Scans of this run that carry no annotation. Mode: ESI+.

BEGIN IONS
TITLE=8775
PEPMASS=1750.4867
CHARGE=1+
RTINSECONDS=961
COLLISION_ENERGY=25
81.0703 21
83.0859 7
93.0701 9
95.0858 21
107.0857 8
109.1013 14
121.1011 11
123.1168 9
135.1167 9
149.1322 7
161.1321 6
163.1478 13
243.2100 12
261.2206 14
263.2362 14
313.2734 9
337.2724 14
339.2884 8
573.4861 30
574.4905 14
575.5022 45
576.5052 23
597.4872 49
598.4907 25
599.5023 100
600.5060 52
601.5179 37
602.5217 20
END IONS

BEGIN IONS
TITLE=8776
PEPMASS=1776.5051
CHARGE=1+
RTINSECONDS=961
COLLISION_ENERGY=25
81.0703 13
93.0702 5
95.0858 14
107.0856 5
109.1013 9
121.1012 7
123.1168 5
135.1166 6
147.1165 4
161.1323 4
163.1478 8
243.2102 6
261.2205 7
263.2365 10
337.2728 10
339.2885 7
573.4871 4
575.5021 8
576.5065 5
597.4873 23
598.4910 13
599.5023 100
600.5059 52
601.5182 34
602.5214 18
625.5181 7
879.7415 7
880.7438 7
END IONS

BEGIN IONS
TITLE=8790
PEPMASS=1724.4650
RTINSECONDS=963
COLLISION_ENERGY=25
81.0702 27
83.0859 15
93.0701 14
95.0859 35
109.1013 26
121.1009 20
123.1165 15
163.1477 15
243.2101 15
261.2211 24
263.2360 14
313.2755 24
549.4885 27
550.4908 15
571.4719 39
572.4783 19
573.4863 66
574.4897 32
575.5016 100
576.5034 56
577.5165 50
578.5219 26
597.4872 79
598.4911 45
599.5030 74
600.5065 47
601.5163 32
602.5206 20
END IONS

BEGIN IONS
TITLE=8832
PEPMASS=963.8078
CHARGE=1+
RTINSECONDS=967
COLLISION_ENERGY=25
81.0701 100
83.0854 47
91.0542 32
93.0700 49
94.0648 32
95.0858 90
107.0855 33
109.1011 39
110.9416 34
117.0694 32
123.1161 41
131.0859 32
133.1006 38
301.2048 55
301.2428 89
313.2766 39
340.3563 71
351.2847 35
407.1048 39
575.5028 76
602.5184 37
610.0183 34
616.5323 86
617.5372 98
618.5365 54
623.4873 40
665.5378 57
666.5412 37
END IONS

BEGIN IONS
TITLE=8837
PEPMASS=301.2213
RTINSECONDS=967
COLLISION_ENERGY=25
135.1157 31
231.2720 38
283.2029 37
291.1171 34
301.2182 100
END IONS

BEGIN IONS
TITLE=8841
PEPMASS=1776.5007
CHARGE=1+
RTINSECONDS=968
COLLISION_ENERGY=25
81.0703 12
83.0859 4
91.0545 6
93.0702 5
95.0858 14
105.0699 5
109.1013 8
119.0855 7
121.1012 7
123.1168 6
133.1010 7
147.1166 5
161.1322 4
189.1635 5
203.1791 21
239.2366 4
263.2361 6
269.2257 15
287.2361 16
313.2730 18
337.2728 17
575.5022 100
576.5055 48
599.5026 24
600.5055 12
601.5175 6
623.5026 22
624.5057 13
END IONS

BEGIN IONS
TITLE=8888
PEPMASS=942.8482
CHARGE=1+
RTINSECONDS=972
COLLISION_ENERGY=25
88.0764 2
88.1124 100
599.5023 2
601.5181 3
END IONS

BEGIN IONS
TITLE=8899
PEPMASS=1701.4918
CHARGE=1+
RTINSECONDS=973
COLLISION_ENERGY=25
81.0704 10
83.0859 5
95.0858 11
97.1014 3
109.1014 7
121.1011 4
123.1168 6
135.1167 3
137.1326 3
239.2358 4
245.2252 3
263.2364 10
313.2730 4
337.2721 3
547.4712 9
548.4738 4
549.4866 27
550.4898 13
573.4866 35
574.4898 18
575.5022 100
576.5054 50
577.5130 3
599.5023 36
600.5063 21
601.5182 19
602.5214 10
856.7430 3
END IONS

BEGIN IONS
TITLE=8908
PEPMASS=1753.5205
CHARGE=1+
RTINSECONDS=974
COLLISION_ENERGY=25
81.0703 14
83.0859 6
93.0702 4
95.0858 15
97.1014 4
107.0856 3
109.1013 9
121.1011 6
123.1168 7
135.1166 5
137.1323 4
149.1322 4
163.1478 4
245.2259 5
263.2363 15
265.2518 4
337.2729 6
339.2882 4
573.4864 4
575.5021 76
576.5052 37
599.5021 93
600.5059 49
601.5176 100
602.5211 51
856.7446 3
881.7575 5
882.7608 5
END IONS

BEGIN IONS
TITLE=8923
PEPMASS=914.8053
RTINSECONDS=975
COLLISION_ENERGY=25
81.0702 67
95.0855 79
97.1005 59
109.1014 57
184.0736 54
231.2779 77
264.2685 97
322.8592 50
520.5494 49
601.5162 100
603.5231 78
615.4973 85
617.5138 53
END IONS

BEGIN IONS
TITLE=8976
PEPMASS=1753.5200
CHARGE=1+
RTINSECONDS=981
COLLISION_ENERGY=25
81.0703 21
83.0859 8
93.0702 7
95.0858 21
109.1013 12
121.1011 9
123.1168 10
135.1165 8
149.1321 6
163.1477 8
245.2258 6
261.2206 8
263.2363 15
265.2519 7
337.2726 6
339.2884 9
573.4865 11
575.5020 80
576.5052 39
577.5176 16
578.5213 8
599.5020 100
600.5057 54
601.5175 94
602.5210 48
603.5336 12
604.5370 6
625.5179 7
END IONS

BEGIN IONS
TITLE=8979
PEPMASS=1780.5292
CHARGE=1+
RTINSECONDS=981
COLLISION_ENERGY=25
81.0713 14
83.0870 5
95.0858 15
109.1012 9
121.1011 8
123.1168 6
135.1165 7
149.1322 5
163.1477 6
263.2362 11
265.2517 6
337.2726 5
339.2885 8
575.5022 21
576.5053 12
577.5163 6
599.5022 66
600.5058 35
601.5176 100
602.5209 53
603.5334 13
604.5365 8
625.5177 15
626.5215 9
627.5334 11
628.5370 6
881.7566 5
882.7594 5
END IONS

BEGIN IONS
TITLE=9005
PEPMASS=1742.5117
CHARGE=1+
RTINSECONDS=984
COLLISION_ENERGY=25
81.0703 16
83.0859 7
95.0858 18
97.1015 6
109.1013 11
121.1012 7
123.1167 8
135.1167 7
263.2362 14
265.2520 6
337.2727 6
339.2885 5
561.4873 20
562.4903 9
563.5020 26
564.5057 12
575.5024 51
576.5054 24
587.5026 27
588.5062 14
589.5187 20
590.5211 11
599.5025 57
600.5059 33
601.5181 100
602.5217 53
603.5346 9
604.5382 6
END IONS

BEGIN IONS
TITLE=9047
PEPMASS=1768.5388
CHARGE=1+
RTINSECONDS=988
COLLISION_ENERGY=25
81.0703 23
83.0860 12
95.0858 26
109.1013 15
121.1011 12
123.1168 12
135.1167 11
203.1791 19
263.2360 13
269.2257 15
287.2360 15
313.2746 16
339.2887 18
575.5019 18
576.5056 10
577.5178 80
578.5215 38
587.5033 16
589.5181 100
590.5218 50
599.5024 93
600.5060 46
601.5182 37
602.5217 19
603.5334 16
615.5342 19
625.5185 30
626.5215 17
END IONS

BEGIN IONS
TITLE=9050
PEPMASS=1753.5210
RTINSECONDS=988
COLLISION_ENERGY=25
81.0703 13
83.0859 7
91.0545 6
95.0857 16
97.1014 6
109.1012 10
119.0856 7
121.1010 8
123.1167 6
133.1009 8
135.1165 6
147.1167 6
203.1790 24
239.2358 8
263.2361 6
265.2516 5
269.2253 16
287.2359 21
313.2730 26
339.2882 14
551.5018 44
573.4870 8
575.5019 60
577.5172 100
599.5020 85
601.5177 26
603.5338 6
625.5182 27
END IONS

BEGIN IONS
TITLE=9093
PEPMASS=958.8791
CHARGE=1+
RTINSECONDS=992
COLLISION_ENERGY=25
102.1279 100
END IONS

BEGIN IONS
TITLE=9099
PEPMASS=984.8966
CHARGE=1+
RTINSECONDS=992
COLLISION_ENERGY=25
102.1279 100
END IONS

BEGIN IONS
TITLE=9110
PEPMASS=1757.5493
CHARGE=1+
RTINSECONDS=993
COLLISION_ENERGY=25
81.0703 7
83.0859 4
93.0702 2
95.0858 8
97.1015 3
109.1013 5
111.1169 2
121.1012 4
123.1168 4
135.1166 4
137.1322 2
149.1322 2
163.1478 2
239.2362 2
245.2258 2
247.2414 2
263.2364 6
265.2520 8
339.2885 4
575.5025 30
576.5056 14
577.5177 27
578.5213 13
601.5179 100
602.5211 53
603.5334 34
604.5369 18
884.7769 2
END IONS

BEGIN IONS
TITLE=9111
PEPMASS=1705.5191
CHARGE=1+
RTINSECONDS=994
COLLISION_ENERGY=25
81.0703 5
83.0859 3
85.1016 2
95.0858 6
97.1013 2
109.1013 4
121.1011 2
123.1166 3
135.1165 2
137.1322 2
143.8686 1
149.1322 1
151.1478 1
239.2363 4
245.2255 2
263.2361 5
265.2519 3
313.2728 3
319.2625 1
339.2889 1
549.4863 2
551.5021 26
575.5017 100
577.5173 40
601.5177 45
603.5326 2
857.7626 1
END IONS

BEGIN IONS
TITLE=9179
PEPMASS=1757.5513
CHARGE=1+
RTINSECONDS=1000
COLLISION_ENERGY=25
81.0703 9
83.0860 5
95.0858 11
97.1014 4
109.1013 7
111.1169 2
121.1012 5
123.1169 4
135.1167 4
137.1324 3
149.1322 3
239.2365 2
245.2257 3
247.2415 2
263.2363 7
265.2520 7
339.2883 4
575.5024 37
576.5060 18
577.5179 33
578.5216 16
599.5029 8
600.5073 4
601.5182 100
602.5216 54
603.5339 45
604.5374 24
627.5346 4
END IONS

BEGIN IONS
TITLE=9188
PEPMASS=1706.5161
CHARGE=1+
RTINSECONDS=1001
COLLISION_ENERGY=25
81.0703 7
83.0859 4
85.1016 2
95.0858 8
97.1014 3
109.1012 6
111.1168 2
121.1010 2
123.1168 4
135.1169 2
137.1322 2
239.2361 5
245.2260 2
263.2364 8
265.2522 3
313.2726 4
339.2873 1
549.4864 3
550.4895 1
551.5021 26
552.5055 12
575.5019 100
576.5053 53
577.5173 42
578.5212 21
601.5181 41
602.5214 24
603.5342 2
END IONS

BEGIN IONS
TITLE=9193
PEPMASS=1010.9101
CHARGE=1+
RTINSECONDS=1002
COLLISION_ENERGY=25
102.1279 100
END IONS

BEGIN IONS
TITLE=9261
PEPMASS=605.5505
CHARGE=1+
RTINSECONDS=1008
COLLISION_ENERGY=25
79.0546 1
81.0703 13
83.0859 11
85.0651 1
85.1015 7
93.0701 2
95.0858 19
96.0892 1
97.1014 11
107.0856 2
109.1013 12
111.1169 5
121.1011 6
123.1167 6
125.1324 1
135.1166 6
137.1323 3
149.1323 3
151.1480 2
153.1275 1
163.1479 1
165.1634 1
247.2415 2
264.2687 1
265.2507 7
266.2560 1
267.2675 3
605.5478 100
END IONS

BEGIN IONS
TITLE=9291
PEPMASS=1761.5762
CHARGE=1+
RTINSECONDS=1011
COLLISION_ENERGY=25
81.0703 3
83.0859 3
95.0858 4
97.1014 2
109.1013 3
111.1169 1
121.1011 2
123.1167 1
135.1165 2
149.1321 1
150.8762 1
239.2362 1
247.2414 2
265.2518 8
339.2884 2
575.5026 2
577.5173 44
601.5184 2
603.5330 100
605.5482 2
629.5492 3
END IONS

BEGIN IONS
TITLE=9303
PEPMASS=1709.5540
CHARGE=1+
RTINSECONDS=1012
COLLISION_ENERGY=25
81.0703 3
83.0859 3
85.1016 2
95.0858 5
97.1014 3
109.1013 3
111.1170 2
121.1012 2
123.1167 2
135.1166 2
144.3730 1
149.1323 1
239.2364 4
247.2418 2
265.2520 6
266.2553 1
313.2733 2
339.2890 1
551.5024 23
552.5057 11
575.5020 2
576.5052 1
577.5175 100
578.5208 52
579.5327 2
603.5334 36
604.5370 20
END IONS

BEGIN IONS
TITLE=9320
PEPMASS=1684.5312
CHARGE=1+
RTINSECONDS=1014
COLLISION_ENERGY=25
81.0702 4
83.0859 4
85.1020 2
95.0858 7
97.1012 3
109.1015 5
111.1174 1
121.1014 1
123.1168 3
135.1176 1
137.1331 2
144.3740 1
239.2361 7
247.2419 1
265.2512 4
313.2742 2
549.4892 1
551.5023 68
552.5053 33
575.5019 9
576.5059 6
577.5176 100
578.5214 51
579.5339 10
580.5338 5
603.5341 22
604.5378 14
END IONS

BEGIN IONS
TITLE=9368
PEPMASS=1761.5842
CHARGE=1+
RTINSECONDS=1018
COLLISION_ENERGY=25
81.0703 7
83.0859 5
95.0858 8
97.1014 4
109.1013 5
121.1011 4
123.1167 3
135.1165 4
149.1323 2
247.2415 2
263.2361 3
265.2520 8
339.2883 3
575.5023 13
576.5055 7
577.5175 50
578.5211 25
579.5333 8
580.5347 4
601.5182 21
602.5214 12
603.5333 100
604.5368 53
605.5489 21
606.5522 11
629.5497 9
630.5527 5
631.5654 3
END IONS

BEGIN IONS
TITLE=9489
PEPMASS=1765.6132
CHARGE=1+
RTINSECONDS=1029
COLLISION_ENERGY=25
81.0703 6
83.0859 5
85.1015 3
95.0858 8
97.1014 5
109.1013 6
111.1169 3
121.1011 3
123.1168 4
135.1165 3
239.2365 3
247.2416 2
265.2519 8
267.2677 3
339.2886 2
551.5018 2
575.5017 2
577.5175 44
578.5214 22
579.5331 35
580.5367 18
603.5339 40
604.5373 22
605.5488 100
606.5523 54
607.5631 3
631.5650 13
632.5681 7
END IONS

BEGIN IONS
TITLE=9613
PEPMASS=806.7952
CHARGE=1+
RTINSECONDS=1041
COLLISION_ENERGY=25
81.0704 3
83.0860 2
85.1017 1
86.0968 3
95.0858 3
97.1013 2
109.1012 2
111.1170 1
123.1170 1
124.9997 1
184.0730 72
239.2366 1
255.2316 1
267.2680 1
283.2625 32
311.2936 18
522.5239 11
540.5295 1
550.5554 18
568.5661 1
806.7948 100
END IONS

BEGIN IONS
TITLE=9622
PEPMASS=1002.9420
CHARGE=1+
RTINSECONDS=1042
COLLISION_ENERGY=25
88.0762 2
88.1124 100
102.1279 6
END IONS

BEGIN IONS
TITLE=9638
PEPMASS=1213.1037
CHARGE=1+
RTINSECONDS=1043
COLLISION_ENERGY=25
88.1125 1
95.0859 1
102.1279 100
932.7743 2
END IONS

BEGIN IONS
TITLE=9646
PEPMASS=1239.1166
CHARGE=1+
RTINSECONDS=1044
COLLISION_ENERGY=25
102.1280 100
END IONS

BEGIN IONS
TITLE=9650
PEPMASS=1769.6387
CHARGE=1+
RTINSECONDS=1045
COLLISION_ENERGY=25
81.0703 6
83.0859 9
95.0858 11
97.1017 9
109.1014 9
265.2532 6
267.2677 6
577.5175 31
578.5217 20
579.5327 99
580.5375 51
605.5496 74
606.5533 47
607.5646 100
608.5683 55
633.5803 28
634.5828 21
855.7418 11
879.7406 8
880.7419 16
881.7563 66
883.7663 9
906.7480 9
907.7678 23
909.7817 12
911.8016 40
912.7996 8
937.8140 16
END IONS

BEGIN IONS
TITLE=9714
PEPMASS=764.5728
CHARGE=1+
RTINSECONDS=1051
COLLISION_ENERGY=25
79.0546 1
81.0704 3
83.0858 2
85.1014 2
91.0545 2
93.0702 2
95.0858 4
97.1013 2
102.1279 100
105.0700 1
109.1014 3
117.0698 1
119.0856 2
123.1168 1
131.0856 2
133.1010 1
145.1009 1
239.2368 2
257.2473 1
301.2298 1
313.2743 2
467.3729 1
491.3662 2
575.5001 2
623.5024 39
END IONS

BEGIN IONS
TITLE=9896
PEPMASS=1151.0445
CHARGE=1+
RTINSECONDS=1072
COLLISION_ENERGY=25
102.1279 100
END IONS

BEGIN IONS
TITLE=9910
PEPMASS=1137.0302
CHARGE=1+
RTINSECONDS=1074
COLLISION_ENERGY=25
88.1124 100
END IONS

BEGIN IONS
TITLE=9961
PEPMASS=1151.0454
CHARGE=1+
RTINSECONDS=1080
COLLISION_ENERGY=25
88.1124 6
102.1279 100
END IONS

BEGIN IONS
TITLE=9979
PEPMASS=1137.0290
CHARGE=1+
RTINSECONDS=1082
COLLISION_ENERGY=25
88.1124 100
102.1279 13
264.2671 2
839.7777 1
END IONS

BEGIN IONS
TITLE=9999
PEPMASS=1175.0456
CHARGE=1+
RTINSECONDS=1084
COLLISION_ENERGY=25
102.1279 100
264.2679 3
END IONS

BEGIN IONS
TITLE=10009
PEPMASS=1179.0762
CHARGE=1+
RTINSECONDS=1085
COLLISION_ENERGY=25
88.1125 1
102.1279 100
103.1314 2
END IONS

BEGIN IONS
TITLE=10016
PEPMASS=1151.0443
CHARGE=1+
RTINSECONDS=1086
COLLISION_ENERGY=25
102.1279 100
END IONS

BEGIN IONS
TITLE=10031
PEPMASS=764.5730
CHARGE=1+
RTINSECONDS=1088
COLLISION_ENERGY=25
79.0546 1
81.0702 2
83.0859 1
85.1015 1
91.0549 1
93.0704 2
95.0858 3
102.1279 100
109.1013 2
119.0854 1
131.0854 1
301.2161 1
313.2733 2
467.3745 1
491.3688 1
575.5013 1
623.5024 32
END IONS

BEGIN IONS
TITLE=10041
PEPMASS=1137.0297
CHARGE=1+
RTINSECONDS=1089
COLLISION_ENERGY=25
88.1124 100
102.1279 9
863.7951 1
END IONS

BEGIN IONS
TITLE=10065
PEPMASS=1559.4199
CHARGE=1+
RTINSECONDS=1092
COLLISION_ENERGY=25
79.0546 17
81.0704 76
83.0860 20
88.1125 13
93.0701 27
95.0858 100
97.1014 13
105.0701 17
107.0858 44
109.1012 88
111.1168 13
119.0856 32
121.1010 68
123.1167 58
133.1008 29
135.1166 62
147.1166 32
149.1322 64
159.1168 18
161.1314 31
163.1475 39
175.1480 24
177.1636 28
187.1478 15
189.1634 20
191.1792 18
203.1786 25
215.1797 13
END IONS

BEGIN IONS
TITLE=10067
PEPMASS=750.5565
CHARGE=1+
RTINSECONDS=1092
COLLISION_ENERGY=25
81.0704 1
88.1124 100
95.0858 2
102.1280 3
301.2429 1
453.3552 2
477.3532 2
575.5053 2
END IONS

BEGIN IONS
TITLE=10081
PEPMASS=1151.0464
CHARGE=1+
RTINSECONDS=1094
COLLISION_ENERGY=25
102.1278 100
END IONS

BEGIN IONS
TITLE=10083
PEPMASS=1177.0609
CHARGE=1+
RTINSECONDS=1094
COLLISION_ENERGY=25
102.1279 100
855.8060 1
END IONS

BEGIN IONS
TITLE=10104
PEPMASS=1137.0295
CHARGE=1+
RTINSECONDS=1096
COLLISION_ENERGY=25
88.1124 100
839.7842 1
END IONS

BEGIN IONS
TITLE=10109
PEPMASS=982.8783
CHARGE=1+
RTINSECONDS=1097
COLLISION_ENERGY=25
88.1124 2
102.1279 100
103.1313 3
END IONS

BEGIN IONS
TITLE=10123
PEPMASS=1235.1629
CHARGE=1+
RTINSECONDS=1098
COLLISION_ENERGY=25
81.0703 2
88.1125 2
95.0858 3
102.1279 100
107.0851 1
109.1010 2
123.1169 1
133.1015 1
135.1163 1
149.1319 1
161.1320 1
184.0726 3
187.2114 1
231.2753 1
301.2250 1
705.9786 1
862.2291 1
END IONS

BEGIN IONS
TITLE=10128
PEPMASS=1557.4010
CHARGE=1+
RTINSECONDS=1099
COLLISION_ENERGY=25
79.0547 17
81.0703 100
83.0859 14
91.0544 14
93.0701 36
95.0858 90
105.0700 28
107.0857 51
109.1013 70
119.0855 31
121.1011 56
123.1168 39
133.1010 24
135.1166 40
137.1323 14
145.1007 14
147.1165 30
149.1322 51
159.1163 21
161.1320 40
163.1478 24
173.1323 17
175.1476 18
177.1633 17
187.1472 12
189.1632 18
201.1635 12
203.1789 15
END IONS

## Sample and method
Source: Mus musculus
Instrument: Thermo Q Exactive Plus Orbitrap
Run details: material: liver; treatment: 24 h fasting, no NAC; genotype: wild type; method: positive mode, reversed phase C18
Project: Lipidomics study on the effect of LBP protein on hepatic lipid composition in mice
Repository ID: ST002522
